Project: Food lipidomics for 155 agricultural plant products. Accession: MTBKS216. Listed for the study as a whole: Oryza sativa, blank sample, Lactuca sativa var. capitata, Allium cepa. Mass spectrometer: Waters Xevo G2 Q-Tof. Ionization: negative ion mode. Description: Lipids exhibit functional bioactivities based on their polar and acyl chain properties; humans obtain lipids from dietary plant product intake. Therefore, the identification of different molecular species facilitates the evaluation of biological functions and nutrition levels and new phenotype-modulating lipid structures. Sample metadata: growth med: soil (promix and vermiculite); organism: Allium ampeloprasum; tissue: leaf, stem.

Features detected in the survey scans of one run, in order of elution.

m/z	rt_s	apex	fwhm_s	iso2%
842.585	407	4.6e2	4	-
137.009	407	2.3e2	2	-
200.859	407	2.2e2	3	-
929.514	407	2.2e2	2	-
721.482	407	6.3e2	2	-
913.719	407	2.3e2	2	-
905.682	407	2.2e2	3	-
320.716	407	3.6e2	3	-
123.055	407	2.9e2	3	-
914.703	407	2.7e2	6	-
257.819	408	6.2e2	2	-
1467.923	408	3.4e2	3	-
953.518	408	3.0e2	2	-
669.452	408	7.6e2	2	-
842.601	408	4.4e2	2	-
802.562	408	3.4e2	3	-
148.053	408	1.9e2	2	-
322.717	408	6.9e2	1	-
887.711	408	2.0e2	2	-
672.470	409	7.6e2	2	-
640.327	409	4.8e2	4	-
177.901	409	3.2e2	2	-
939.552	409	2.6e2	2	-
231.934	409	1.9e2	4	-
723.485	409	2.5e2	3	-
137.006	409	2.5e2	2	-
201.958	409	2.3e2	3	-
136.047	409	2.2e2	4	-
612.547	409	3.0e2	3	-
943.719	409	2.1e2	2	-
871.644	409	5.7e2	2	-
481.494	409	3.1e2	1	-
199.805	410	7.7e2	3	-
1062.792	410	4.8e2	6	-
162.837	410	3.0e2	3	-
1061.787	410	2.7e2	2	-
939.542	410	2.5e2	3	-
157.929	410	2.5e2	2	-
642.324	410	5.2e2	2	-
142.883	410	4.7e2	3	-
124.052	410	2.3e2	1	-
174.960	410	2.0e2	1	-
696.464	410	6.0e2	1	-
559.437	410	5.7e2	2	-
673.481	410	3.6e2	6	-
1419.926	410	2.2e2	5	-
134.895	411	3.3e2	5	-
134.035	411	2.6e2	7	-
137.033	411	2.0e2	1	-
144.882	411	3.6e2	6	-
869.547	411	3.1e2	3	-
320.721	411	2.9e2	2	-
127.051	411	2.2e2	2	-
1469.929	411	2.2e2	3	-
109.042	411	7.0e2	6	-
123.051	411	3.5e2	3	-
691.437	411	2.6e2	6	-
693.459	411	4.4e2	7	-
1061.766	411	2.8e2	3	-
827.573	411	2.8e2	2	-
159.976	412	2.9e2	1	-
697.483	412	2.1e2	3	-
324.717	412	2.0e2	6	-
485.283	412	4.0e2	5	-
670.453	413	3.4e2	3	-
142.878	414	3.1e2	3	-
748.622	414	4.2e2	3	-
124.051	414	2.3e2	4	-
802.561	414	1.9e2	3	-
871.631	415	5.7e2	5	-
142.882	415	4.8e2	3	-
951.497	415	2.4e2	4	-
123.055	415	2.0e2	4	-
937.543	415	5.8e2	4	-
672.475	415	5.7e2	3	-
199.804	415	4.8e2	2	-
101.934	415	3.9e2	5	-
1037.823	415	2.2e2	6	-
748.610	415	2.1e2	8	-
322.708	416	4.6e2	2	-
199.808	416	4.2e2	5	-
842.595	416	3.2e2	10	-
144.881	416	2.5e2	2	-
106.036	416	5.0e2	2	-
940.549	416	2.2e2	1	-
133.036	416	2.1e2	3	-
696.484	416	3.0e2	3	-
938.541	416	3.8e2	3	-
148.050	416	3.1e2	5	-
124.049	416	2.5e2	2	-
1443.954	417	4.9e2	3	-
130.039	417	2.5e2	5	-
583.509	417	2.4e2	3	-
697.480	417	2.7e2	1	-
1544.949	417	2.0e2	2	-
221.840	417	4.2e2	5	-
1468.938	417	3.8e2	2	-
255.824	417	1.9e2	4	-
937.552	418	4.2e2	3	-
101.930	418	2.1e2	3	-
